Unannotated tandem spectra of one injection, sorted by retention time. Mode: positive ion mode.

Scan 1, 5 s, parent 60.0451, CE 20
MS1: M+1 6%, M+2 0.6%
60.045	999
60.082	30

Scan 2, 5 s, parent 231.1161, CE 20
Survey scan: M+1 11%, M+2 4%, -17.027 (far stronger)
58.926	795
63.932	869
66.065	896
71.878	797
89.961	843
103.107	733
207.184	866
209.125	773
212.263	877
226.984	999

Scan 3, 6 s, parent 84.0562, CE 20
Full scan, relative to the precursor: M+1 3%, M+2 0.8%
56.050	45
82.039	5
84.056	999

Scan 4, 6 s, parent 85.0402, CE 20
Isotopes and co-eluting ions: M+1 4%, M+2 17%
67.055	7
85.040	999

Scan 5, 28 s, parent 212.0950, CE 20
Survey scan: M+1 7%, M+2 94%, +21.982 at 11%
90.092	8
212.095	999

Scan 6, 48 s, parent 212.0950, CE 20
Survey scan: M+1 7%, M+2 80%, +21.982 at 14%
90.092	12
212.095	999

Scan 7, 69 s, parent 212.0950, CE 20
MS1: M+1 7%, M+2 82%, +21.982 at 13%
90.092	9
212.095	999

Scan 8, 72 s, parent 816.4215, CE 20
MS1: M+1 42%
99.044	999
143.070	21
231.122	25
347.170	84
816.423	24

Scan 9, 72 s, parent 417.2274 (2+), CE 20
99.044	999
215.090	20
215.103	91
347.169	64
497.259	41
514.286	25
718.384	25

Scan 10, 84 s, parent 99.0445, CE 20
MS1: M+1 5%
55.019	748
99.044	999

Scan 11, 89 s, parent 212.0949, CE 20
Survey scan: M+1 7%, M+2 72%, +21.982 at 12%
90.092	13
212.095	999

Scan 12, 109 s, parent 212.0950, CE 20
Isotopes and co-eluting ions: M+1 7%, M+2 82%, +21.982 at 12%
90.092	15
212.095	999

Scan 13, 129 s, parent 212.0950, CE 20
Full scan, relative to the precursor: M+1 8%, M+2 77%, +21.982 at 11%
90.092	12
212.095	999

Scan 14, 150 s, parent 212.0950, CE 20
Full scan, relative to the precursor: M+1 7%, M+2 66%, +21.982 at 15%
90.092	9
212.095	999

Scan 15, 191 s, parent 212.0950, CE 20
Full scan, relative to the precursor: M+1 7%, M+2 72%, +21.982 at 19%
90.092	10
212.095	999

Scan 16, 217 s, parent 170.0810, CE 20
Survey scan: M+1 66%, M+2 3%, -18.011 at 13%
134.060	58
152.071	999
170.081	493

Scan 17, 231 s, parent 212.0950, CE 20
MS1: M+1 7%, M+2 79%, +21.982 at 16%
90.092	8
212.095	999

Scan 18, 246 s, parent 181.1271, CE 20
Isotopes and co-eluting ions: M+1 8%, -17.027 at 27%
136.106	21
164.101	999
181.127	582

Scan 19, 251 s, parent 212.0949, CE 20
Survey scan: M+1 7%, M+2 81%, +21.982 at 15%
90.092	12
212.095	999

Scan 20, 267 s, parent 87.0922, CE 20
62.003	773
64.027	894
64.078	768
70.066	965
83.916	704
87.092	999

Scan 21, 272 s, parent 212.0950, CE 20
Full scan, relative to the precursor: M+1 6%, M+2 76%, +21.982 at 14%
90.092	9
212.095	999

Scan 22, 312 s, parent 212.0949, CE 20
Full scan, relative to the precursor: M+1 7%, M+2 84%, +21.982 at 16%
90.092	12
212.095	999

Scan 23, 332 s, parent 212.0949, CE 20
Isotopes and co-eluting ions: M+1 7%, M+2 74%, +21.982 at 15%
90.092	10
212.095	999

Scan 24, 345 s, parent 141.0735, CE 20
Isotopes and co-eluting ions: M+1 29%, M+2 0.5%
96.045	38
97.084	32
124.039	18
141.074	999

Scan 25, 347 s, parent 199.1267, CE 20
112.065	55
128.142	52
141.074	999
184.037	69

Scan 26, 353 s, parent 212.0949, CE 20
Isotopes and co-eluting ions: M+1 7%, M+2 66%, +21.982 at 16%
90.092	10
212.095	999

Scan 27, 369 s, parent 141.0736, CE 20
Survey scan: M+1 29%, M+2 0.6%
78.034	8
96.045	36
97.084	31
124.039	17
141.074	999

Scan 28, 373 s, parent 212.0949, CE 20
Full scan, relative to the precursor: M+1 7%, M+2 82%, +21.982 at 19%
90.092	11
212.095	999

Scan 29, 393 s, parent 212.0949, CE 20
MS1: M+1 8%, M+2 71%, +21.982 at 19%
90.092	12
212.095	999

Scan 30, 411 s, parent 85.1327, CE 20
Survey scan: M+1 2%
53.961	648
68.025	999
73.082	635
79.050	732

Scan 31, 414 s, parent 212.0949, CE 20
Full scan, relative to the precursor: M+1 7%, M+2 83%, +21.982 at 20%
90.092	11
212.095	999

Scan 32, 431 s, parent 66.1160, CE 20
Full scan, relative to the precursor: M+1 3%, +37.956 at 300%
55.043	2
62.088	17
66.116	999

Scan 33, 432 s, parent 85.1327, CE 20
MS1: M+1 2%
53.057	553
61.016	570
62.088	534
67.984	999

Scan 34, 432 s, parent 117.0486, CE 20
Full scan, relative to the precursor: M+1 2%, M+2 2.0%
72.043	25
99.025	67
99.038	8
117.049	999

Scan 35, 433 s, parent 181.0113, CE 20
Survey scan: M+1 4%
119.992	21
136.994	7
181.011	999

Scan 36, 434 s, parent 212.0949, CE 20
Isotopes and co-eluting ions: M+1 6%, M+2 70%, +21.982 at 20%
90.092	11
212.095	999

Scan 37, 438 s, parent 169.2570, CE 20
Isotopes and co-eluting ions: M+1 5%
85.133	999
169.257	65

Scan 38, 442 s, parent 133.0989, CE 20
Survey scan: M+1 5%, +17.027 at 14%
69.071	71
87.094	999
133.099	42

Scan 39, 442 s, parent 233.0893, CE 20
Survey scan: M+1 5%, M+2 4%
60.969	36
98.064	37
107.996	43
108.000	39
112.986	34
117.049	999
119.988	36
123.895	44
155.965	43
167.144	39
178.803	39
185.062	38
209.054	40
226.960	39

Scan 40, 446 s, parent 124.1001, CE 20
62.073	47
63.081	77
124.100	999

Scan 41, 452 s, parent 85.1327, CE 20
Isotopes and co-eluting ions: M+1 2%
73.006	943
73.076	999

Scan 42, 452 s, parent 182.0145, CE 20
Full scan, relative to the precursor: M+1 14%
120.995	18
182.015	999

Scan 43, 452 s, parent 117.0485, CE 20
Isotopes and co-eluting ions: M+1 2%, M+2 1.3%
72.043	25
99.025	61
117.049	999

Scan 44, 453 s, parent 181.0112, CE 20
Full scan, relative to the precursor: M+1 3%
119.992	23
136.994	7
163.001	6
181.011	999

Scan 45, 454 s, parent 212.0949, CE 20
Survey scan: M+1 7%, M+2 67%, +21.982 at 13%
90.092	12
212.095	999

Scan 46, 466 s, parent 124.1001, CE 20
62.073	53
63.081	86
124.100	999

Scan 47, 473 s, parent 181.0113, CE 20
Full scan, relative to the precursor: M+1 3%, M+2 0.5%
119.992	22
136.994	6
163.001	8
181.011	999

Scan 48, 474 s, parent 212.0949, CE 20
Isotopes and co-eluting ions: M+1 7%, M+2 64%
90.092	9
212.095	999

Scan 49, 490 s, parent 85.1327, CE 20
51.927	777
65.949	867
66.007	999

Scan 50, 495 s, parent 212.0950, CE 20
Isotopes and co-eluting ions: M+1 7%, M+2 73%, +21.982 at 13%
90.092	11
212.095	999

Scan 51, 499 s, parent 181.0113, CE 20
72.910	37
76.059	33
106.930	38
108.132	31
134.821	37
179.036	42
181.011	999

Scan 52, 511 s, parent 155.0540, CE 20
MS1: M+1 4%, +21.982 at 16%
138.028	16
155.054	999

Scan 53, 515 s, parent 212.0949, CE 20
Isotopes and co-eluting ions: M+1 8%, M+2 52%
90.092	9
212.095	999

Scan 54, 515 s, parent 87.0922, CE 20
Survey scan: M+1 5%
52.033	570
76.085	645
76.957	655
87.092	999

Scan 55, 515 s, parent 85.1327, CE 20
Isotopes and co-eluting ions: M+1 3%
51.289	611
57.176	610
60.599	590
68.025	999

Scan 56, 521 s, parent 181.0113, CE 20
64.990	92
102.002	94
113.880	88
124.955	88
181.012	999

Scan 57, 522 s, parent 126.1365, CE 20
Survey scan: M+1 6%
62.033	306
65.035	413
79.002	349
126.137	999

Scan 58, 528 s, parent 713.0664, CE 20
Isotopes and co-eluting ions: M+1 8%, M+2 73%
59.985	143
64.953	146
64.978	125
65.000	187
179.895	134
283.050	398
285.047	919
287.044	463
290.679	136
336.053	370
338.050	999
340.047	893
453.948	144
670.268	180

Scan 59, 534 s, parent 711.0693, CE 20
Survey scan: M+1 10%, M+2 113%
59.934	75
64.977	70
64.987	74
283.049	429
285.047	743
287.044	186
303.904	81
336.053	471
338.050	999
340.047	310
360.219	79
391.053	138
407.722	81
584.769	69

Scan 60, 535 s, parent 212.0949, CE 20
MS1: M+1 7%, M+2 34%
90.092	12
212.095	999

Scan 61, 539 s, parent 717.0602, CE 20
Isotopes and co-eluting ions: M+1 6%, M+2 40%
285.047	481
287.044	999
289.041	431
291.036	129
316.740	116
338.051	372
340.047	877
342.045	738
344.041	262
461.416	112
518.790	131
547.186	110
669.689	176
669.896	116

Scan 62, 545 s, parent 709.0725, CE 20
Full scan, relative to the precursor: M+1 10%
107.144	60
107.999	61
177.044	158
283.050	819
285.047	410
289.779	61
296.757	58
336.053	999
338.050	830
389.055	93
391.052	103
401.463	60
433.018	65
542.010	71

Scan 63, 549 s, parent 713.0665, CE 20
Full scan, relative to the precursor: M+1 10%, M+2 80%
177.044	51
179.040	72
232.044	39
283.050	357
285.047	820
287.044	529
289.041	79
336.053	322
338.050	999
339.048	77
340.047	815
342.045	143
391.053	71
393.050	106

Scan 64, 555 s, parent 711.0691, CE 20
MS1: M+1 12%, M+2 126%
170.916	27
177.044	55
179.041	45
232.043	31
283.050	464
285.047	755
287.044	172
336.053	510
338.050	999
340.047	266
389.057	51
391.054	130
393.051	72
444.056	43

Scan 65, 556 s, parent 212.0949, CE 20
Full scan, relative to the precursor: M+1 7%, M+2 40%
90.092	11
212.095	999

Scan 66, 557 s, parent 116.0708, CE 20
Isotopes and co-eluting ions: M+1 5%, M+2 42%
70.066	999
116.071	354

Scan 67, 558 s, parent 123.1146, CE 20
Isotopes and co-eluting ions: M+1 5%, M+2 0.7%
77.110	999
123.115	471

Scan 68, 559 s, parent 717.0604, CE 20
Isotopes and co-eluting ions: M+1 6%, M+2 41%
179.040	69
181.038	71
283.051	91
285.047	480
287.044	769
289.041	367
338.051	517
340.047	999
342.045	952
344.040	257
393.049	72
395.048	126
448.051	65
670.513	87

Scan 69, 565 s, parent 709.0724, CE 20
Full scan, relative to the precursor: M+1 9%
123.838	55
177.043	90
280.742	74
283.050	934
285.047	663
336.053	999
338.050	800
389.056	113
391.053	140
432.236	49
444.057	63
452.051	47
546.450	52
648.169	50

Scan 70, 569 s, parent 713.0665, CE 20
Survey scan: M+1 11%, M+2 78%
177.044	78
179.041	97
283.050	326
285.047	863
287.044	454
289.041	64
336.053	258
338.050	999
339.049	120
340.047	857
342.044	172
391.053	79
393.050	113
446.054	45

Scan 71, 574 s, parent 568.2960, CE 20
80.023	240
87.910	209
218.895	999
251.119	195
314.194	215
347.186	208

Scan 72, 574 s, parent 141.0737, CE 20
85.076	275
95.050	199
112.087	484
123.862	162
141.074	999

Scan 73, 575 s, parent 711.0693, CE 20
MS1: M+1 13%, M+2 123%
177.044	67
179.040	53
283.050	532
285.047	713
287.043	172
336.053	390
337.051	37
338.050	999
340.047	327
389.056	61
391.052	118
393.050	39
444.056	41
446.053	27

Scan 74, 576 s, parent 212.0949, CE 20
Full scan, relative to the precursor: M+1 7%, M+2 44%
90.092	11
212.095	999

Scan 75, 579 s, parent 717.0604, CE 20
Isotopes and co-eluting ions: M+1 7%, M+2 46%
123.908	73
179.041	134
283.051	112
285.047	452
287.044	904
289.041	414
338.051	359
340.047	999
342.044	776
344.042	187
393.050	151
395.049	102
542.231	73
670.299	74

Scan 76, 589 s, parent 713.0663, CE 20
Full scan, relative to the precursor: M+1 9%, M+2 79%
64.967	59
123.910	75
179.040	85
283.050	338
285.047	752
287.044	415
336.052	306
338.050	999
340.047	800
342.044	141
391.052	75
393.050	95
446.055	56
542.153	65

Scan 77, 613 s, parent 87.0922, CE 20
57.926	621
64.611	554
64.636	644
64.639	687
64.750	588
67.184	681
67.389	724
68.360	568
70.284	813
70.294	559
73.385	599
76.145	629
87.092	999

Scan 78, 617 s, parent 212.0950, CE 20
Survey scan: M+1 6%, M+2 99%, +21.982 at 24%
90.092	10
212.095	999

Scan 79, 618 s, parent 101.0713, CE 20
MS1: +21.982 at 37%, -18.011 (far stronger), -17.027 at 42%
52.132	474
53.310	482
57.828	480
58.307	466
59.061	999
59.775	589
60.377	517
61.615	570
64.732	651
64.752	503
64.799	507
79.856	508

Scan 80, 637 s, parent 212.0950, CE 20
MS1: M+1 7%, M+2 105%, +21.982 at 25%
90.092	10
212.095	999

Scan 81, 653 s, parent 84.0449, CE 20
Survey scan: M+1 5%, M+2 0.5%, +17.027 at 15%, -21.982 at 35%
56.050	256
64.907	10
84.045	999

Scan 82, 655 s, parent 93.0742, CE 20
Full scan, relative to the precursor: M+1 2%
50.005	264
64.967	266
75.995	816
93.074	999

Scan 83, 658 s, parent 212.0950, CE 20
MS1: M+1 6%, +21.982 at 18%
90.092	11
212.095	999

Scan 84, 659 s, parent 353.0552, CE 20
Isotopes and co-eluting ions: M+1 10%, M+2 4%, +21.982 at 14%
141.047	999
215.772	34
353.055	328

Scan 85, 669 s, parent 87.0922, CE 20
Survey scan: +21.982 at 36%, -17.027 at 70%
59.994	465
66.069	434
70.066	465
87.092	999

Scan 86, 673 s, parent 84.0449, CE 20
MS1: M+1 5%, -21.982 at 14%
56.050	290
84.045	999

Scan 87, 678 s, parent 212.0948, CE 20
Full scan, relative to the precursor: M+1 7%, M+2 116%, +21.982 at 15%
90.092	12
212.095	999

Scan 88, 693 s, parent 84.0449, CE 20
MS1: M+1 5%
56.050	295
84.045	999

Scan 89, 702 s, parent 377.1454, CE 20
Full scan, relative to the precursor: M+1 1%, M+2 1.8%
191.062	78
209.073	87
229.980	7
377.145	999

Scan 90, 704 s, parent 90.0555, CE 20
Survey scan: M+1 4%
72.045	722
72.081	915
90.056	999

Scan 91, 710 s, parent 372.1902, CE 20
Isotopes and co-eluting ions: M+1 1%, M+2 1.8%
89.042	388
102.046	172
111.135	26
123.879	29
123.922	43
133.059	420
143.011	25
151.070	999
169.080	279
186.107	101
204.118	29
217.264	26
301.132	48
360.077	31

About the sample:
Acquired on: Q Exactive
Method: HILIC positive mode
Run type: pooled QC
Run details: chromatography: HILIC; SeQuant ZIC- pHILIC (150 x 2.1mm,5um); material: Bacterial cells
Project: Homarine catabolism: Ruegeria pomeroyi DSS-3 comparative metabolomics under homarine and glucose supported growth
Repository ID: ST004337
